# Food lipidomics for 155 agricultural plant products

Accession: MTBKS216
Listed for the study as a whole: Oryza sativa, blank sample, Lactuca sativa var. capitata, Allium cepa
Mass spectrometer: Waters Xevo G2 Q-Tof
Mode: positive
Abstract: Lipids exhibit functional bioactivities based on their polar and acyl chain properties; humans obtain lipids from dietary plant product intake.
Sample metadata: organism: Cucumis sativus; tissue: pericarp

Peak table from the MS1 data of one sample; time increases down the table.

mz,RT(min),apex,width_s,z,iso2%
697.594,8.97,6.6e2,10,-,-
425.412,8.97,6.5e2,7,-,-
713.497,8.97,5.9e2,13,-,-
992.881,8.97,5.2e2,8,-,-
881.762,8.97,5.0e2,6,1,-
781.517,8.97,4.6e2,7,-,-
839.780,8.97,4.3e2,12,-,-
784.502,8.97,4.1e2,8,-,-
716.536,8.97,4.0e2,11,-,-
918.834,9.00,1.2e3,9,-,-
697.581,9.00,9.2e2,8,-,-
917.835,9.00,8.2e2,9,-,-
894.540,9.00,4.6e2,13,-,-
723.612,9.00,4.4e2,5,-,-
128.102,9.00,4.3e2,6,-,-
735.681,9.01,7.3e2,11,-,-
139.116,9.01,3.6e2,9,-,-
904.818,9.02,6.8e2,4,1,-
1358.280,9.02,5.9e2,5,-,-
824.780,9.02,5.7e2,4,-,-
299.271,9.02,4.3e2,10,-,-
301.219,9.03,3.8e2,3,-,-
693.451,9.04,6.5e2,9,1,105
878.795,9.04,6.4e2,3,-,-
711.476,9.04,6.3e2,2,-,-
818.752,9.04,5.9e2,4,-,-
690.622,9.04,5.1e2,5,-,-
689.623,9.04,5.0e2,5,-,-
158.152,9.04,4.6e2,2,-,-
980.862,9.04,3.6e2,3,-,-
149.023,9.05,1.0e3,13,-,-
879.622,9.05,8.0e2,2,-,-
864.805,9.05,7.3e2,5,-,-
954.839,9.05,7.1e2,5,-,-
129.102,9.05,6.9e2,10,-,-
736.671,9.05,6.4e2,2,-,-
425.404,9.05,5.7e2,3,-,-
865.781,9.05,4.6e2,3,-,-
943.839,9.05,4.2e2,7,-,-
689.487,9.05,7.5e2,2,-,-
207.156,9.05,4.9e2,3,-,-
537.444,9.05,4.8e2,2,-,-
890.545,9.05,4.7e2,2,-,-
396.362,9.05,4.1e2,4,-,-
1367.250,9.05,3.7e2,2,-,-
838.780,9.05,1.1e3,11,1,20
978.869,9.05,8.1e2,3,-,-
955.861,9.05,4.4e2,5,-,-
872.574,9.06,7.9e2,3,-,-
791.752,9.06,7.1e2,2,-,-
691.511,9.06,6.2e2,4,-,-
1358.253,9.06,6.1e2,2,-,-
327.302,9.06,3.5e2,3,-,-
676.616,9.06,1.0e3,2,-,-
562.545,9.06,8.4e2,2,-,-
864.780,9.06,6.9e2,4,-,-
978.832,9.06,6.4e2,2,-,-
1033.793,9.06,5.8e2,3,-,-
733.668,9.06,5.3e2,3,-,-
833.786,9.07,1.1e3,4,-,-
795.704,9.07,7.5e2,3,-,-
760.693,9.07,5.5e2,2,-,-
338.337,9.07,5.3e2,2,-,-
894.564,9.07,4.6e2,2,-,-
758.577,9.07,4.5e2,5,-,-
129.098,9.07,4.4e2,6,-,-
665.608,9.07,4.0e2,2,-,-
762.700,9.07,3.5e2,2,-,-
149.926,9.07,8.7e2,2,-,-
1022.875,9.07,8.3e2,2,-,-
838.792,9.07,7.7e2,2,-,-
695.475,9.07,5.9e2,4,-,-
979.865,9.07,5.9e2,3,1,-
865.801,9.07,5.4e2,3,-,-
862.773,9.07,5.4e2,2,-,-
1357.269,9.07,3.9e2,4,-,-
151.124,9.08,6.0e2,2,-,-
954.865,9.08,5.5e2,2,-,-
407.364,9.08,5.4e2,2,-,-
199.172,9.08,4.6e2,5,-,-
450.357,9.08,4.1e2,2,-,-
711.454,9.08,3.7e2,2,-,-
675.610,9.08,1.3e3,2,-,-
170.129,9.08,1.3e3,1,-,-
852.796,9.08,6.3e2,2,-,-
691.634,9.08,6.0e2,3,-,-
301.214,9.08,5.2e2,3,-,-
890.032,9.08,4.6e2,9,-,-
959.827,9.08,4.6e2,2,-,-
1033.813,9.08,4.1e2,5,-,-
881.611,9.08,3.7e2,3,-,-
919.842,9.09,9.9e2,6,-,-
994.885,9.09,3.8e2,2,-,-
673.477,9.09,3.6e2,3,-,-
167.029,9.09,3.6e2,3,-,-
982.893,9.09,9.3e2,2,-,-
940.831,9.09,9.0e2,2,-,-
690.615,9.09,6.4e2,4,-,-
978.886,9.09,3.6e2,2,-,-
1023.897,9.10,9.2e2,4,-,-
919.875,9.10,5.9e2,3,-,-
155.110,9.10,5.8e2,1,-,-
207.163,9.10,4.4e2,3,-,-
747.668,9.10,3.7e2,3,-,-
750.742,9.10,3.6e2,1,-,-
748.684,9.10,9.8e2,2,-,-
904.838,9.10,5.4e2,2,-,-
756.563,9.10,4.1e2,3,-,-
979.879,9.10,6.3e2,1,-,-
1024.917,9.10,4.4e2,1,-,-
893.550,9.10,3.8e2,2,-,-
1021.866,9.10,3.7e2,1,-,-
904.801,9.11,8.1e2,1,-,-
407.372,9.11,7.2e2,3,-,-
790.733,9.11,6.8e2,4,-,-
156.137,9.11,4.4e2,13,-,-
695.445,9.11,4.3e2,2,-,-
838.776,9.11,4.0e2,3,-,-
996.909,9.11,8.1e2,2,-,-
423.394,9.11,7.8e2,3,-,-
750.697,9.11,4.9e2,2,-,-
217.188,9.11,4.9e2,2,-,-
982.880,9.11,4.5e2,5,-,-
171.135,9.11,4.3e2,1,-,-
137.108,9.11,3.6e2,16,-,-
905.826,9.11,3.5e2,2,-,-
710.459,9.12,9.7e2,2,-,-
1022.873,9.12,9.0e2,2,-,-
689.622,9.12,8.8e2,5,-,-
171.147,9.12,7.3e2,1,-,-
920.853,9.12,6.6e2,4,-,-
681.629,9.12,5.2e2,2,-,-
427.371,9.12,4.6e2,3,-,-
930.853,9.12,3.8e2,2,-,-
943.834,9.12,8.4e2,3,-,-
995.899,9.12,6.2e2,3,-,-
944.862,9.12,6.0e2,2,-,-
894.553,9.12,3.4e2,2,-,-
693.456,9.13,3.9e2,4,1,-
537.437,9.13,3.9e2,1,-,-
904.820,9.13,8.7e2,5,-,-
872.577,9.14,7.4e2,2,-,-
682.643,9.14,6.1e2,3,-,-
191.179,9.14,4.8e2,5,-,-
852.808,9.14,4.0e2,2,-,-
671.458,9.14,3.5e2,4,-,-
151.122,9.14,6.3e2,2,-,-
411.399,9.14,6.0e2,3,-,-
996.929,9.14,8.7e2,3,-,-
735.683,9.14,8.1e2,2,-,-
708.665,9.14,7.8e2,5,-,-
142.122,9.14,5.8e2,2,-,-
864.812,9.14,5.3e2,3,-,-
427.376,9.14,5.0e2,3,-,-
301.214,9.14,4.7e2,1,-,-
929.830,9.15,1.6e3,4,-,-
710.472,9.15,9.0e2,2,-,-
536.438,9.15,8.9e2,8,-,-
1023.897,9.15,6.2e2,2,-,-
708.631,9.15,5.5e2,2,-,-
945.855,9.15,5.1e2,6,1,-
944.850,9.15,4.8e2,4,-,-
722.676,9.15,4.2e2,7,-,-
171.142,9.15,3.7e2,1,-,-
931.840,9.15,3.4e2,3,-,-
893.534,9.15,6.0e2,5,-,-
758.566,9.15,5.7e2,4,-,-
167.035,9.15,5.1e2,6,-,-
943.849,9.15,4.0e2,3,-,-
748.684,9.16,6.5e2,5,-,-
690.629,9.16,5.4e2,2,-,-
151.125,9.16,4.7e2,2,-,-
954.901,9.16,3.6e2,2,-,-
739.727,9.16,3.6e2,2,-,-
383.367,9.16,1.1e3,3,-,-
190.957,9.16,1.1e3,27,-,-
735.670,9.16,9.3e2,3,-,-
171.151,9.16,7.8e2,2,-,-
688.488,9.17,1.5e3,21,-,-
691.519,9.17,7.9e2,6,-,-
1019.899,9.17,7.2e2,1,-,-
1355.242,9.17,6.0e2,5,-,-
392.289,9.17,5.8e2,7,-,-
1020.889,9.17,5.6e2,2,-,-
970.874,9.17,5.6e2,4,-,-
756.559,9.17,3.9e2,4,-,-
783.517,9.17,3.8e2,2,-,-
850.777,9.17,3.5e2,3,-,-
756.545,9.17,6.6e2,8,-,-
733.663,9.17,6.6e2,2,-,-
695.460,9.17,6.3e2,4,-,-
125.108,9.17,5.9e2,8,-,-
691.505,9.17,5.8e2,3,-,-
1372.207,9.17,3.5e2,3,-,-
1357.249,9.18,7.8e2,4,1,50
129.102,9.18,6.9e2,3,-,-
281.246,9.18,6.0e2,4,-,-
719.453,9.18,4.9e2,3,-,-
715.524,9.18,3.8e2,3,-,-
697.576,9.18,9.8e2,2,-,-
710.481,9.18,7.1e2,2,-,-
281.252,9.18,4.1e2,3,-,-
573.483,9.18,3.9e2,3,-,-
928.838,9.19,1.1e3,2,-,-
183.146,9.19,6.1e2,2,-,-
708.659,9.19,5.1e2,4,-,-
780.552,9.19,3.6e2,2,-,-
199.167,9.20,4.6e2,4,-,-
1381.239,9.20,4.0e2,6,-,-
1021.910,9.21,1.2e3,3,1,-
738.712,9.21,5.6e2,4,1,-
301.217,9.21,4.9e2,5,-,-
992.862,9.21,1.1e3,2,-,-
689.492,9.21,8.4e2,2,-,-
872.554,9.21,6.4e2,5,-,-
1034.903,9.21,6.1e2,2,-,-
241.204,9.21,5.8e2,2,-,-
893.544,9.21,5.5e2,4,-,-
338.339,9.21,4.7e2,1,-,-
828.771,9.22,4.1e2,2,-,-
1019.889,9.22,1.3e3,5,-,-
1368.233,9.22,9.1e2,2,1,-
537.443,9.22,6.5e2,6,-,-
890.807,9.22,5.1e2,2,-,-
697.597,9.22,3.9e2,1,-,-
720.660,9.23,1.2e3,4,-,-
155.118,9.23,7.9e2,4,-,-
733.662,9.23,7.7e2,3,-,-
890.818,9.23,4.1e2,4,-,-
870.787,9.23,3.9e2,4,-,-
781.520,9.23,5.8e2,3,-,-
756.561,9.23,4.4e2,7,-,-
1350.201,9.23,3.5e2,4,-,-
149.927,9.23,7.1e2,5,-,-
1069.723,9.23,5.8e2,6,-,-
1006.857,9.23,4.8e2,4,-,-
707.642,9.24,6.4e2,3,-,-
1294.414,9.24,5.4e2,3,-,-
1008.911,9.24,4.8e2,3,-,-
695.457,9.24,6.8e2,4,-,-
423.389,9.24,4.5e2,3,-,-
871.565,9.25,1.1e3,9,1,-
714.512,9.25,6.9e2,8,-,-
156.140,9.25,5.6e2,2,-,-
894.543,9.25,5.1e2,2,-,-
1290.415,9.25,4.8e2,2,-,-
437.404,9.25,3.6e2,3,-,-
1368.297,9.25,3.6e2,2,-,-
852.782,9.25,9.5e2,4,-,-
171.154,9.25,5.3e2,2,-,-
450.369,9.25,5.2e2,2,-,-
981.861,9.25,5.2e2,3,-,-
575.502,9.25,3.7e2,3,-,-
720.668,9.26,1.2e3,3,-,-
1035.921,9.26,5.1e2,3,-,-
893.515,9.26,5.0e2,2,-,-
251.184,9.26,4.0e2,2,-,-
854.800,9.26,3.8e2,3,-,-
1035.877,9.27,9.9e2,2,-,-
1081.700,9.27,4.7e2,4,-,-
695.469,9.27,4.6e2,3,1,-
170.127,9.27,1.4e3,4,-,-
139.123,9.27,7.6e2,3,-,-
689.480,9.27,4.7e2,2,-,-
1007.885,9.27,3.8e2,2,-,-
853.807,9.28,1.1e3,5,-,-
111.092,9.28,9.6e2,2,-,-
129.104,9.28,7.0e2,3,-,-
995.866,9.28,5.6e2,4,-,-
155.115,9.28,5.4e2,4,-,-
279.161,9.28,4.8e2,1,-,-
1291.388,9.28,4.4e2,3,1,-
1033.872,9.28,1.4e3,6,-,-
536.430,9.28,7.6e2,6,-,-
149.021,9.28,5.8e2,4,-,-
676.615,9.28,4.7e2,1,-,-
762.694,9.29,5.6e2,4,-,-
151.124,9.29,4.1e2,1,-,-
1036.898,9.29,4.6e2,3,-,-
733.652,9.29,3.8e2,4,-,-
188.958,9.29,1.1e3,26,-,-
427.366,9.29,6.5e2,2,-,-
675.588,9.29,6.0e2,2,-,-
758.577,9.29,5.9e2,7,-,-
747.608,9.29,5.1e2,5,-,-
748.603,9.29,4.5e2,2,-,-
149.024,9.30,1.0e3,10,-,-
573.480,9.30,5.6e2,1,-,-
995.854,9.30,1.3e3,3,-,-
693.637,9.31,9.5e2,2,-,-
409.392,9.31,6.4e2,3,-,-
125.107,9.31,5.5e2,4,-,-
996.893,9.31,5.0e2,4,-,-
732.680,9.31,3.9e2,5,-,-
427.378,9.31,9.2e2,2,-,-
736.679,9.31,7.5e2,3,-,-
151.126,9.31,5.5e2,3,-,-
695.477,9.31,4.2e2,2,-,-
711.484,9.31,3.5e2,1,-,-
735.666,9.32,6.8e2,2,-,-
831.714,9.32,5.2e2,4,1,-
784.532,9.32,3.4e2,7,-,-
713.481,9.32,8.2e2,3,-,-
919.843,9.32,6.1e2,2,-,-
706.644,9.32,4.8e2,3,-,-
183.149,9.33,7.1e2,3,-,-
758.559,9.33,7.1e2,4,-,-
281.249,9.33,5.0e2,6,-,-
780.548,9.33,4.7e2,7,-,-
997.906,9.33,4.7e2,2,-,-
723.685,9.33,4.4e2,4,-,-
714.502,9.34,1.1e3,7,-,-
735.678,9.34,7.8e2,11,-,-
1371.228,9.34,6.3e2,3,-,-
785.510,9.34,5.5e2,3,-,-
712.489,9.34,1.5e3,14,-,-
1373.267,9.34,7.5e2,5,-,-
142.125,9.34,4.3e2,4,-,-
982.904,9.34,4.1e2,6,-,-
762.681,9.34,4.0e2,4,-,-
736.695,9.35,1.4e3,7,-,-
695.462,9.35,6.5e2,5,-,-
893.537,9.35,6.2e2,4,-,-
716.526,9.35,5.5e2,5,-,-
199.172,9.35,4.8e2,11,-,-
816.756,9.35,3.9e2,2,-,-
1354.275,9.35,3.7e2,4,-,-
1397.273,9.36,9.9e2,4,1,32
699.603,9.36,4.8e2,5,-,-
761.690,9.36,4.2e2,7,-,-
763.715,9.36,4.0e2,3,-,-
409.375,9.36,3.7e2,6,-,-
409.384,9.37,7.6e2,7,-,-
1355.252,9.37,6.0e2,5,1,-
396.369,9.37,5.4e2,7,-,-
692.520,9.37,4.3e2,5,-,-
1373.309,9.37,4.2e2,4,-,-
139.116,9.37,4.2e2,2,-,-
197.159,9.37,3.6e2,4,-,-
689.492,9.38,6.5e2,7,-,-
762.727,9.38,5.6e2,2,-,-
821.761,9.39,4.5e2,3,-,-
697.648,9.39,4.4e2,6,-,-
715.507,9.39,4.3e2,7,-,-
871.574,9.41,1.2e3,5,-,-
737.697,9.41,9.0e2,7,-,-
171.142,9.41,5.8e2,6,-,-
129.101,9.41,3.8e2,2,-,-
463.431,9.41,3.8e2,3,-,-
690.506,9.42,1.4e3,23,-,-
844.797,9.42,9.8e2,2,-,-
562.533,9.42,7.4e2,3,-,-
711.477,9.42,6.5e2,3,-,-
547.514,9.42,4.2e2,2,-,-
151.122,9.42,6.9e2,5,-,-
823.743,9.42,5.8e2,3,-,-
887.839,9.42,3.8e2,1,-,-
892.827,9.42,3.8e2,2,-,-
573.492,9.42,3.6e2,2,-,-
846.809,9.43,1.0e3,3,1,-
721.661,9.43,8.8e2,2,-,-
993.844,9.43,7.6e2,1,-,-
155.116,9.43,5.7e2,7,-,-
833.798,9.43,4.3e2,2,-,-
677.609,9.43,9.5e2,2,-,-
909.652,9.43,9.4e2,1,1,-
859.801,9.43,9.3e2,6,-,-
872.572,9.43,6.2e2,3,1,-
125.110,9.43,5.0e2,6,-,-
1372.284,9.43,4.6e2,2,-,-
691.496,9.43,4.5e2,2,-,-
894.542,9.43,4.1e2,7,-,-
183.148,9.44,9.2e2,5,-,-
945.848,9.44,6.9e2,2,-,-
906.837,9.44,5.8e2,4,-,-
907.640,9.44,5.7e2,5,1,-
715.515,9.44,5.5e2,6,-,-
689.482,9.44,5.1e2,2,-,-
450.359,9.44,3.6e2,2,-,-
693.457,9.44,3.6e2,4,1,-
695.449,9.44,7.5e2,3,-,-
693.444,9.44,6.8e2,4,-,-
149.927,9.44,5.2e2,2,-,-
199.165,9.44,4.8e2,3,-,-
722.664,9.44,3.7e2,3,-,-
142.124,9.45,5.7e2,2,-,-
722.689,9.45,4.3e2,1,-,-
886.834,9.45,3.9e2,4,-,-
871.580,9.45,1.0e3,1,-,-
946.868,9.45,7.3e2,3,-,-
821.783,9.45,3.8e2,3,-,-
427.379,9.45,9.1e2,4,-,-
691.510,9.45,4.8e2,2,-,-
906.859,9.45,4.8e2,3,-,-
872.803,9.46,8.1e2,2,1,-
573.483,9.46,6.6e2,1,-,-
338.341,9.46,5.0e2,3,-,-
207.158,9.46,4.2e2,3,-,-
852.817,9.46,3.6e2,3,-,-
894.537,9.46,5.5e2,4,-,-
